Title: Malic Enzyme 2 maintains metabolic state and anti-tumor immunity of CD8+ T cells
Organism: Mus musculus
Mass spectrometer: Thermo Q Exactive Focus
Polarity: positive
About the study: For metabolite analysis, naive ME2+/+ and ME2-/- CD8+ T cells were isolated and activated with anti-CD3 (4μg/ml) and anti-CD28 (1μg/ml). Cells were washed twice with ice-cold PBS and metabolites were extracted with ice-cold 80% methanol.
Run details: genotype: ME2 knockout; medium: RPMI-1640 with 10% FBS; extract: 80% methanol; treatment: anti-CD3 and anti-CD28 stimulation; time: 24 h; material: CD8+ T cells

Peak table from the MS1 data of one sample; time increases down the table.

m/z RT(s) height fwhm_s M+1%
173.916 505 2.9e5 9 -
738.449 505 2.5e5 6 65
454.110 505 2.3e5 9 23
159.051 505 1.6e5 15 -
760.462 505 1.4e5 10 80
118.123 506 3.6e5 60 -
175.913 506 2.2e5 8 -
192.845 506 1.9e5 5 -
190.848 506 1.8e5 5 -
512.986 506 1.3e5 8 57
115.070 506 1.1e5 13 -
545.207 506 1.1e5 9 -
80.948 507 1.2e6 6 -
82.945 507 4.1e5 6 -
161.024 507 3.3e5 5 -
96.922 507 3.1e5 6 -
256.821 507 1.9e5 4 -
308.763 507 1.8e5 4 -
196.865 507 1.7e5 5 -
250.804 507 1.6e5 4 -
248.807 507 1.6e5 4 -
310.760 507 1.5e5 4 -
198.862 507 1.5e5 5 -
254.824 507 1.5e5 5 -
138.907 507 1.4e5 5 -
306.766 507 1.2e5 4 -
527.661 507 1.1e5 15 88
98.919 507 1.1e5 6 -
136.062 507 1.1e5 21 -
112.896 507 1.1e5 7 -
353.117 508 8.5e5 10 16
170.129 508 2.1e5 39 -
542.337 508 1.1e5 13 74
528.181 509 9.4e5 8 29
88.076 509 7.6e5 103 -
309.127 509 2.4e5 9 20
136.048 509 2.1e5 6 -
550.163 509 2.1e5 9 31
107.967 509 1.9e5 42 -
131.118 509 1.6e5 17 -
152.022 509 1.1e5 6 -
101.071 510 2.3e5 38 -
172.119 510 1.3e5 6 -
203.015 511 3.0e5 11 -
86.071 515 1.2e5 43 -
81.521 516 1.2e5 25 -
72.081 518 5.6e5 28 -
104.107 519 5.7e5 21 -
160.046 520 1.2e5 23 -
178.134 524 2.7e5 14 11
104.107 526 7.5e5 6 -
338.246 527 1.4e5 9 -
179.035 530 8.7e5 48 5
128.954 531 9.0e5 14 -
104.107 532 8.0e5 36 -
111.092 533 2.6e5 48 -
82.945 536 2.4e5 4 -
156.984 536 1.9e5 7 -
456.126 538 1.4e6 10 19
599.549 538 4.6e5 14 40
144.928 538 3.0e5 83 -
478.108 538 1.7e5 11 25
166.963 538 1.3e5 54 -
554.106 539 3.0e5 13 25
117.139 539 1.8e5 85 -
576.088 539 1.1e5 11 -
300.278 540 1.8e6 13 35
128.954 541 9.5e5 57 -
220.971 541 1.4e5 39 -
247.004 541 1.2e5 39 -
142.035 543 1.2e6 44 -
162.009 544 1.7e5 41 -
302.196 545 1.1e5 10 -
118.086 548 1.4e6 7 -
396.395 548 1.3e5 81 -
444.380 549 3.9e5 80 -
131.118 549 2.1e5 22 -
158.165 550 1.3e6 16 -
310.214 552 1.1e5 13 -
129.102 553 8.4e5 38 -
139.123 553 1.1e5 47 -
388.317 553 2.0e5 81 -
103.123 553 1.2e5 38 -
721.508 553 1.1e5 64 -
292.992 554 1.6e5 23 -
189.007 555 1.4e5 15 -
246.170 556 1.1e6 7 13
146.165 556 7.7e5 23 10
195.011 556 1.8e5 17 -
353.013 556 1.1e5 10 -
335.106 557 1.8e6 14 16
88.076 557 9.9e5 172 -
125.986 557 4.4e5 39 -
229.000 557 2.1e5 17 -
156.985 557 1.4e5 17 -
352.981 557 1.3e5 16 -
72.081 558 1.8e6 23 5
158.165 558 1.7e6 8 10
135.003 558 7.3e5 16 -
167.013 558 2.9e5 37 -
210.989 558 2.4e5 17 -
323.003 558 1.9e5 12 -
198.087 558 1.5e5 24 -
252.016 558 1.3e5 18 -
143.997 558 1.1e5 39 -
160.043 559 1.2e5 10 -
90.055 559 1.1e5 27 -
280.992 560 2.0e5 15 -
115.123 560 1.6e5 40 -
158.165 561 1.8e6 16 -
188.176 561 8.6e5 36 -
309.127 561 6.8e5 12 16
375.099 561 4.3e5 11 16
156.150 561 2.7e5 27 -
90.091 561 2.2e5 42 -
250.982 561 1.7e5 20 -
397.080 561 1.5e5 11 -
242.100 562 1.0e6 17 9
202.107 562 1.5e5 16 -
431.384 562 1.4e5 20 37
375.322 562 1.2e5 17 -
532.124 563 2.0e5 9 28
184.003 563 1.2e5 75 -
116.986 565 5.7e5 71 -
264.082 565 2.3e5 14 -
187.945 565 2.2e5 33 -
299.092 565 1.1e5 10 -
200.023 566 1.9e6 38 6
112.978 566 2.8e5 40 -
222.005 567 4.5e5 11 -
199.039 567 4.2e5 22 -
297.991 567 3.4e5 11 -
177.007 567 3.1e5 34 -
160.046 567 2.1e5 43 -
185.021 567 2.0e5 23 -
183.061 567 1.9e5 52 -
248.966 567 1.7e5 10 -
241.050 567 1.7e5 16 -
222.055 567 1.7e5 20 -
282.014 567 1.3e5 13 -
98.975 568 2.1e6 31 2
142.035 568 1.8e6 30 14
180.978 568 1.6e6 14 5
124.024 568 6.1e5 75 -
198.989 568 5.4e5 13 -
184.045 568 5.1e5 49 17
166.052 568 3.9e5 68 -
154.005 568 3.5e5 47 -
176.023 568 3.2e5 36 -
218.034 568 3.2e5 20 -
143.995 568 3.0e5 47 -
90.977 568 3.0e5 12 -
247.004 568 2.3e5 14 -
338.968 568 2.1e5 10 -
198.044 568 1.7e5 22 -
202.056 568 1.6e5 34 -
196.918 568 1.6e5 20 -
274.975 568 1.1e5 10 -
330.969 568 1.1e5 8 -
134.997 568 1.0e5 74 -
104.992 569 2.0e6 7 -
262.982 569 1.1e6 10 8
220.971 569 2.4e5 16 -
158.997 569 2.2e5 53 -
344.985 569 2.0e5 8 -
237.945 569 1.3e5 26 -
204.940 569 1.3e5 18 -
300.024 569 1.2e5 10 -
278.955 569 1.1e5 10 -
286.943 569 1.1e5 8 -
269.044 570 3.1e5 10 -
249.016 570 1.4e5 12 -
162.005 570 1.3e5 32 -
250.000 570 1.1e5 10 -
138.968 571 2.2e5 19 -
246.028 571 1.5e5 10 -
302.974 571 1.4e5 12 -
181.033 572 1.4e5 15 -
325.038 573 3.6e5 11 -
195.996 573 3.5e5 17 -
130.050 573 2.9e5 17 -
258.991 573 1.4e5 17 -
253.067 573 1.2e5 10 -
174.014 574 7.7e5 16 -
104.992 575 1.7e6 6 3
188.071 582 1.2e6 13 13
321.010 582 3.2e5 11 -
204.995 582 1.6e5 21 -
139.050 582 1.4e5 16 -
205.097 583 7.7e5 17 -
468.007 583 1.3e5 7 -
174.160 584 1.0e6 27 -
128.018 584 5.7e5 5 -
357.088 585 3.1e5 10 23
254.136 585 2.4e5 7 -
131.118 586 3.1e5 11 -
295.000 586 1.8e5 16 -
251.037 586 1.6e5 16 -
103.054 586 1.4e5 12 -
149.060 586 1.3e5 16 -
264.054 586 1.1e5 24 -
85.028 586 1.1e5 7 -
143.048 586 1.1e5 21 -
522.095 586 1.1e5 11 -
375.098 586 7.1e5 11 20
238.093 586 3.0e5 11 -
332.956 586 2.2e5 19 -
235.129 586 2.1e5 9 -
420.015 586 1.9e5 16 -
397.080 586 1.8e5 10 -
127.021 586 1.3e5 11 -
398.033 586 1.0e5 12 -
309.127 587 7.3e5 10 14
463.979 587 3.2e5 16 -
479.953 587 1.2e5 15 -
169.986 588 2.4e6 48 -
148.004 588 1.7e6 41 3
316.982 588 7.3e5 22 -
210.050 588 3.5e5 16 11
441.997 588 2.2e5 12 -
401.960 588 1.9e5 13 -
171.982 588 1.2e5 27 -
176.066 589 5.0e5 8 -
254.963 589 2.2e5 14 -
663.454 589 1.7e5 100 -
108.011 589 1.6e5 25 -
209.978 590 1.8e5 16 -
185.960 591 4.1e5 49 -
374.941 591 1.7e5 13 -
174.124 591 1.5e5 7 -
104.992 592 1.7e6 16 -
253.127 592 5.5e5 6 -
231.145 592 5.1e5 6 -
80.948 592 2.9e5 18 -
227.944 592 1.3e5 12 -
285.903 592 1.2e5 5 -
432.899 592 1.1e5 6 -
82.945 592 1.1e5 10 -
178.134 594 1.4e5 10 -
104.992 595 1.8e6 4 -
424.282 595 1.2e5 43 -
378.969 595 1.2e5 14 -
115.123 596 2.0e5 10 -
240.095 597 2.5e5 12 -
266.075 597 2.3e5 8 -
257.074 597 2.3e5 9 -
288.087 597 1.7e5 16 -
430.161 597 1.6e5 12 -
324.147 597 1.4e5 35 -
359.124 597 4.8e5 13 17
281.048 597 3.1e5 15 -
186.058 597 1.6e5 27 -
273.048 597 1.3e5 6 -
347.020 597 1.3e5 9 -
321.010 598 8.1e5 11 8
360.324 598 7.0e5 13 21
303.056 598 4.2e5 8 18
468.007 598 2.9e5 12 -
299.028 598 2.1e5 10 -
161.024 598 1.6e5 9 -
619.031 598 1.6e5 8 -
557.012 598 1.5e5 10 -
174.014 599 1.8e6 9 5
325.038 599 1.3e6 8 10
152.032 599 7.9e5 6 -
472.035 599 5.5e5 9 14
476.063 599 3.3e5 7 18
341.012 599 2.4e5 9 -
269.044 599 2.3e5 8 -
410.016 599 2.2e5 10 -
627.088 599 2.1e5 7 -
336.984 599 2.0e5 11 -
623.060 599 2.0e5 9 27
239.001 599 1.9e5 16 -
382.997 599 1.8e5 9 -
189.988 599 1.8e5 9 -
281.074 599 1.7e5 6 -
605.093 599 1.6e5 5 -
617.042 599 1.4e5 7 -
250.178 599 1.3e5 45 -
253.067 599 1.3e5 8 -
84.044 599 1.3e5 10 -
621.070 599 1.3e5 7 -
352.246 599 1.1e5 20 -
613.014 599 1.0e5 9 -
130.050 600 9.3e5 7 -
244.079 600 2.1e5 12 -
408.308 600 2.0e5 54 25
386.124 600 2.0e5 10 -
226.180 600 1.9e5 70 -
304.261 600 1.6e5 12 -
392.313 600 1.4e5 23 -
466.018 600 1.2e5 8 -
454.081 600 1.1e5 6 -
175.058 601 3.0e5 25 -
258.991 601 1.9e5 14 -
488.009 601 1.2e5 9 -
260.075 602 5.1e5 8 10
160.076 602 4.3e5 5 10
115.087 602 2.5e5 8 -
209.154 602 1.1e5 65 -
276.049 603 3.0e5 7 -
195.996 603 2.9e5 12 -
405.988 603 1.9e5 13 -
327.090 603 1.4e5 7 -
298.097 603 1.2e5 26 -
137.069 603 1.1e5 8 -
104.992 604 2.0e6 9 -
158.165 604 1.1e6 47 -
238.093 604 4.5e5 10 12
339.345 604 1.9e5 68 -
166.123 604 1.3e5 7 -
132.098 604 1.2e5 4 -
338.163 605 1.3e5 50 -
158.154 606 9.1e5 6 9
128.953 606 8.1e5 5 -
376.297 606 1.1e5 55 -
323.062 607 1.6e5 20 -
180.102 607 2.7e5 9 12
216.058 607 1.7e5 20 -
333.030 608 1.1e5 6 -
276.180 610 3.1e5 7 17
152.118 610 1.7e5 6 -
104.992 611 1.8e6 6 -
401.960 614 1.2e5 23 -
254.963 615 2.1e5 31 -
101.107 615 2.0e5 5 -
127.098 616 1.2e5 4 -
138.103 617 3.7e5 5 -
160.076 618 7.5e5 5 13
228.196 618 2.7e5 99 -
198.087 618 2.5e5 26 -
177.102 618 1.4e5 5 -
98.071 619 1.9e5 54 -
107.049 620 1.9e5 5 -
358.368 620 1.2e5 87 -
247.166 621 2.3e5 29 -
188.054 622 1.3e5 9 -
128.953 624 1.2e6 20 -
144.927 625 3.5e5 88 -
158.154 628 7.3e5 11 10
190.097 628 2.9e5 5 -
205.068 630 1.4e5 31 -
262.091 630 1.2e5 26 -
75.100 630 1.1e5 9 -
236.074 631 1.3e5 44 -
219.026 632 2.6e5 35 -
125.107 632 1.6e5 7 -
74.096 633 2.1e6 11 -
203.053 633 1.1e6 47 8
128.082 633 2.7e5 5 -
258.069 633 1.6e5 15 -
176.066 634 1.9e6 14 8
100.112 634 4.8e5 13 -
192.040 634 2.1e5 11 -
248.080 634 2.0e5 15 -
252.052 634 1.3e5 18 -
232.103 634 1.1e5 10 -
292.044 634 1.1e5 15 -
230.070 635 2.5e5 18 -
334.055 635 2.3e5 19 -
293.078 635 1.5e5 15 -
199.180 636 1.6e6 5 15
270.062 636 1.9e5 16 -
87.092 636 1.8e5 8 -
155.118 636 1.7e5 13 -
140.068 637 2.0e6 31 -
150.058 637 6.4e5 20 -
271.096 637 1.5e5 16 -
142.035 638 1.4e6 19 -
158.118 638 1.1e6 8 9
180.099 638 2.0e5 8 -
98.975 640 1.7e6 16 -
240.120 641 2.8e5 8 -
172.980 641 1.2e5 32 -
147.076 642 3.6e5 5 -
123.092 642 1.7e5 7 -
117.102 642 1.5e5 12 -
88.087 642 1.3e5 8 -
140.118 643 2.1e5 6 -
142.035 644 1.6e6 6 -
254.983 644 1.9e5 21 -
180.978 646 2.2e6 15 -
98.975 646 1.9e6 5 3
200.023 646 1.5e6 18 -
179.035 648 2.2e5 14 -
237.010 648 1.1e5 36 -
98.975 649 2.4e6 6 3
142.035 649 2.0e6 8 5
176.139 649 7.2e5 16 9
297.991 649 6.1e5 14 9
278.955 649 3.1e5 14 -
329.007 649 2.9e5 16 18
160.045 649 2.8e5 60 -
125.107 649 2.6e5 15 -
282.013 649 2.4e5 15 -
316.002 649 2.1e5 10 -
186.995 650 1.7e6 23 -
344.985 650 1.2e6 14 8
198.989 650 1.1e6 61 5
